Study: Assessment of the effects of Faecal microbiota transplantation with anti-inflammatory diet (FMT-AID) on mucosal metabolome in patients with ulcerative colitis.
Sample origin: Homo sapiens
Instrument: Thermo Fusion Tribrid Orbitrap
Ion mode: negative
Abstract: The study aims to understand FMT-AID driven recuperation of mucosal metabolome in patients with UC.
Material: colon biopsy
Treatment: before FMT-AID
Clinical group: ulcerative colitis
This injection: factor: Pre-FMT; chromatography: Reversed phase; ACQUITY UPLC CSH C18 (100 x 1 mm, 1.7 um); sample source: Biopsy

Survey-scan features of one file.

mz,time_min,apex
616.362,11.39,8.0e4
322.094,11.39,4.9e4
91.005,11.39,4.0e4
450.271,11.39,1.5e4
210.098,11.39,1.0e4
422.230,11.39,9.7e3
156.067,11.39,8.3e3
116.931,11.39,6.7e3
344.281,11.42,5.5e4
375.231,11.42,5.5e4
778.562,11.42,4.9e4
524.336,11.42,4.2e4
434.304,11.42,3.8e4
401.246,11.42,3.2e4
596.298,11.42,3.1e4
584.516,11.42,2.9e4
800.546,11.42,1.8e4
356.281,11.42,1.8e4
321.220,11.42,1.4e4
851.565,11.42,1.4e4
750.586,11.42,1.3e4
666.060,11.42,1.2e4
433.236,11.42,1.1e4
437.303,11.42,1.1e4
481.257,11.42,9.8e3
276.161,11.42,9.4e3
554.347,11.45,5.4e4
788.546,11.45,4.9e4
420.260,11.45,1.6e4
855.596,11.45,1.0e4
383.353,11.45,9.5e3
740.514,11.45,9.4e3
249.113,11.45,8.4e3
209.095,11.48,9.8e4
409.273,11.48,3.5e4
90.994,11.48,3.1e4
504.271,11.48,2.9e4
303.200,11.48,2.0e4
327.291,11.48,2.0e4
606.446,11.48,1.4e4
227.202,11.48,1.2e4
416.229,11.48,1.1e4
193.087,11.48,8.5e3
418.245,11.51,3.0e4
400.343,11.51,2.6e4
468.310,11.51,2.0e4
84.990,11.51,1.6e4
575.482,11.51,1.5e4
285.244,11.51,1.3e4
199.098,11.51,1.0e4
300.263,11.51,8.1e3
592.362,11.54,8.4e4
419.257,11.54,6.5e4
265.157,11.54,3.1e4
326.270,11.54,2.3e4
854.593,11.54,2.2e4
277.217,11.54,1.9e4
591.463,11.54,1.5e4
377.246,11.54,1.5e4
72.993,11.54,8.5e3
509.289,11.57,7.5e4
516.346,11.57,2.6e4
749.583,11.57,2.6e4
511.304,11.57,2.5e4
789.549,11.57,2.3e4
379.269,11.57,1.5e4
375.276,11.57,1.4e4
596.394,11.57,1.2e4
812.546,11.57,9.5e3
694.636,11.57,9.3e3
159.030,11.57,7.7e3
438.299,11.60,9.5e4
776.545,11.60,8.4e4
574.478,11.60,3.6e4
523.287,11.60,2.6e4
626.537,11.60,2.4e4
608.526,11.60,1.8e4
187.942,11.60,1.7e4
872.565,11.60,1.1e4
424.255,11.60,1.0e4
412.967,11.60,9.6e3
801.549,11.60,8.9e3
568.495,11.63,6.1e4
415.226,11.63,3.9e4
610.542,11.63,2.3e4
600.504,11.63,1.8e4
751.533,11.63,1.5e4
232.932,11.63,1.2e4
342.183,11.63,1.1e4
452.287,11.63,1.1e4
130.929,11.63,9.9e3
327.233,11.63,9.0e3
140.035,11.63,8.8e3
555.273,11.63,8.4e3
812.582,11.63,8.4e3
231.932,11.66,9.9e4
370.296,11.66,6.8e4
568.362,11.66,6.8e4
508.341,11.66,5.5e4
631.383,11.66,2.5e4
496.268,11.66,2.3e4
510.293,11.66,1.8e4
550.315,11.66,1.3e4
838.597,11.66,1.3e4
605.443,11.69,2.7e4
467.278,11.69,1.5e4
530.287,11.69,1.4e4
412.286,11.69,1.2e4
438.271,11.69,1.2e4
239.129,11.69,9.9e3
520.268,11.69,7.6e3
91.005,11.72,4.9e4
484.276,11.72,2.4e4
401.148,11.72,2.2e4
440.151,11.72,1.4e4
788.580,11.72,9.1e3
522.284,11.75,9.3e4
443.248,11.75,4.2e4
530.325,11.75,3.7e4
382.145,11.75,2.1e4
598.506,11.75,1.9e4
392.208,11.75,1.8e4
353.306,11.75,1.6e4
253.217,11.75,1.5e4
719.274,11.75,1.5e4
544.268,11.75,1.0e4
297.163,11.75,9.6e3
597.305,11.78,7.1e4
341.179,11.78,6.5e4
571.289,11.78,6.1e4
830.593,11.78,4.7e4
437.268,11.78,4.1e4
102.933,11.78,3.4e4
574.498,11.78,3.2e4
397.227,11.78,2.5e4
392.229,11.78,2.4e4
309.153,11.78,2.3e4
621.306,11.78,2.1e4
489.253,11.78,2.1e4
408.216,11.78,1.9e4
196.984,11.78,1.9e4
885.551,11.78,1.5e4
810.530,11.78,1.0e4
89.173,11.78,7.8e3
112.972,11.78,7.4e3
619.289,11.80,9.5e4
668.457,11.80,7.5e4
379.156,11.80,5.7e4
552.367,11.80,5.7e4
599.500,11.80,4.9e4
471.242,11.80,3.7e4
369.174,11.80,3.0e4
409.236,11.80,2.8e4
595.289,11.80,2.7e4
148.939,11.80,2.1e4
310.178,11.80,2.0e4
870.549,11.80,1.7e4
312.973,11.80,1.6e4
894.549,11.80,1.5e4
104.929,11.80,1.5e4
441.253,11.80,1.4e4
506.325,11.80,1.4e4
790.562,11.80,1.3e4
436.255,11.80,1.2e4
196.922,11.80,1.1e4
311.230,11.80,9.0e3
194.924,11.83,7.5e4
148.919,11.83,4.3e4
339.164,11.83,2.8e4
670.474,11.83,2.2e4
441.127,11.83,1.9e4
155.002,11.83,1.8e4
130.928,11.83,1.7e4
450.299,11.83,1.7e4
453.232,11.83,1.5e4
253.919,11.83,1.4e4
455.142,11.83,1.4e4
395.106,11.83,1.3e4
174.981,11.83,1.1e4
154.974,11.86,6.9e4
322.887,11.86,4.8e4
393.172,11.86,4.7e4
260.902,11.86,3.8e4
302.634,11.86,2.8e4
324.883,11.86,1.8e4
100.935,11.86,1.7e4
601.517,11.86,1.7e4
469.158,11.86,1.0e4
126.979,11.86,9.9e3
150.934,11.86,9.8e3
407.188,11.89,2.7e4
243.947,11.89,2.4e4
160.977,11.89,2.4e4
288.937,11.89,1.5e4
295.138,11.89,1.3e4
117.936,11.89,1.3e4
510.253,11.89,1.3e4
427.111,11.89,1.2e4
68.996,11.89,1.1e4
447.144,11.89,9.5e3
333.136,11.92,5.1e4
365.141,11.92,3.3e4
218.972,11.92,3.2e4
226.966,11.92,2.3e4
159.947,11.92,2.3e4
90.994,11.92,1.8e4
142.929,11.92,1.7e4
208.922,11.92,1.7e4
434.872,11.92,1.6e4
502.860,11.92,1.5e4
377.106,11.92,1.3e4
257.919,11.92,1.2e4
361.112,11.92,1.2e4
115.957,11.92,1.0e4
244.972,11.95,9.0e4
117.919,11.95,6.6e4
145.923,11.95,3.5e4
146.901,11.95,3.2e4
90.994,11.95,3.2e4
117.925,11.95,2.0e4
100.935,11.95,2.0e4
308.970,11.95,1.9e4
156.996,11.95,1.4e4
246.937,11.95,1.3e4
174.931,11.95,1.1e4
83.931,11.95,1.0e4
303.135,11.95,1.0e4
100.914,11.95,9.5e3
134.875,11.98,1.0e5
198.923,11.98,9.7e4
154.933,11.98,8.1e4
200.920,11.98,5.7e4
266.910,11.98,5.6e4
182.859,11.98,5.4e4
188.894,11.98,5.0e4
138.869,11.98,4.9e4
156.930,11.98,4.2e4
190.891,11.98,4.2e4
202.918,11.98,3.9e4
144.904,11.98,3.8e4
182.861,11.98,3.8e4
138.871,11.98,3.7e4
268.907,11.98,3.0e4
328.881,11.98,3.0e4
140.868,11.98,2.6e4
204.957,11.98,2.6e4
216.977,11.98,2.5e4
334.898,11.98,2.3e4
287.612,11.98,2.2e4
270.906,11.98,1.9e4
112.940,11.98,1.7e4
115.923,11.98,1.7e4
115.934,11.98,1.6e4
130.960,11.98,1.5e4
332.876,11.98,1.4e4
396.868,11.98,1.3e4
114.939,11.98,1.3e4
145.942,11.98,1.2e4
404.882,11.98,1.2e4
414.890,11.98,1.1e4
98.939,12.01,1.0e5
102.932,12.01,7.1e4
174.829,12.01,6.4e4
260.916,12.01,5.7e4
174.827,12.01,3.6e4
110.943,12.01,3.4e4
294.954,12.01,3.2e4
390.874,12.01,3.2e4
184.858,12.01,3.0e4
158.928,12.01,2.9e4
396.891,12.01,2.5e4
194.906,12.01,2.3e4
256.881,12.01,2.3e4
402.885,12.01,2.2e4
458.862,12.01,2.1e4
176.826,12.01,2.0e4
606.275,12.01,1.8e4
540.331,12.01,1.8e4
197.009,12.01,1.8e4
258.878,12.01,1.7e4
336.895,12.01,1.6e4
330.878,12.01,1.5e4
172.991,12.01,1.5e4
197.852,12.01,1.2e4
324.869,12.01,1.2e4
174.952,12.01,1.1e4
305.918,12.01,1.1e4
464.879,12.01,9.9e3
501.282,12.01,9.8e3
312.858,12.01,7.3e3
440.889,12.04,7.9e4
246.075,12.04,5.5e4
328.904,12.04,4.7e4
166.994,12.04,3.8e4
262.912,12.04,2.3e4
328.890,12.04,2.1e4
115.907,12.04,1.8e4
174.951,12.04,1.7e4
330.899,12.04,1.6e4
130.947,12.04,1.6e4
230.997,12.04,1.4e4
202.961,12.04,1.4e4
526.849,12.04,1.3e4
112.999,12.04,1.2e4
334.969,12.04,1.1e4
420.907,12.04,1.1e4
244.948,12.04,1.0e4
278.875,12.04,1.0e4
446.906,12.07,5.9e4
508.877,12.07,4.2e4
514.894,12.07,3.0e4
576.864,12.07,2.5e4
130.929,12.07,2.4e4
259.934,12.07,2.3e4
320.953,12.07,2.1e4
100.922,12.07,1.8e4
570.847,12.07,1.6e4
182.900,12.07,1.6e4
136.894,12.07,1.4e4
311.935,12.07,1.3e4
396.877,12.07,1.2e4
482.877,12.07,1.1e4
191.919,12.07,9.0e3
124.894,12.07,8.2e3
198.932,12.10,5.5e4
133.923,12.10,5.2e4
270.971,12.10,3.2e4
185.038,12.10,3.2e4
259.028,12.10,1.8e4
238.078,12.10,1.6e4
266.919,12.10,1.5e4
134.922,12.10,1.4e4
392.870,12.10,1.3e4
262.070,12.10,1.3e4
247.065,12.10,1.1e4
259.010,12.10,1.1e4
250.888,12.10,1.1e4
246.062,12.10,1.1e4
256.992,12.10,1.0e4
398.887,12.10,9.8e3
197.963,12.10,8.4e3
152.978,12.13,7.8e4
231.052,12.13,4.9e4
300.902,12.13,4.2e4
315.127,12.13,2.5e4
233.057,12.13,2.3e4
100.926,12.13,1.9e4
251.031,12.13,1.6e4
339.878,12.13,1.2e4
252.039,12.13,1.0e4
181.977,12.13,9.0e3
159.979,12.13,8.4e3
386.862,12.13,8.0e3
230.956,12.16,9.4e4
266.018,12.16,2.2e4
436.877,12.16,1.9e4
280.938,12.16,1.8e4
294.885,12.16,1.6e4
266.053,12.16,1.3e4
184.950,12.16,1.2e4
323.125,12.16,1.1e4
240.075,12.16,1.1e4
174.002,12.16,1.1e4
202.997,12.19,7.4e4
267.044,12.19,7.4e4
192.993,12.19,5.6e4
232.915,12.19,5.6e4
266.036,12.19,5.3e4
238.932,12.19,3.5e4
242.976,12.19,3.4e4
284.878,12.19,2.0e4
452.923,12.19,1.7e4
224.062,12.19,1.5e4
246.577,12.19,1.4e4
314.055,12.19,1.4e4
362.873,12.19,1.3e4
430.860,12.19,1.2e4
442.894,12.19,1.0e4
520.910,12.19,9.2e3
550.865,12.19,8.3e3
203.995,12.19,7.9e3
306.919,12.22,2.7e4
185.911,12.22,2.7e4
234.912,12.22,2.0e4
188.903,12.22,1.6e4
240.929,12.22,1.5e4
236.026,12.22,1.3e4
216.922,12.22,1.2e4
644.852,12.22,1.2e4
164.072,12.22,1.2e4
164.998,12.22,1.1e4
248.073,12.22,1.1e4
336.856,12.22,1.0e4
456.862,12.22,9.0e3
201.906,12.22,8.9e3
258.021,12.25,1.6e4
233.067,12.25,1.3e4
582.881,12.25,1.2e4
327.921,12.25,1.1e4
498.848,12.25,1.1e4
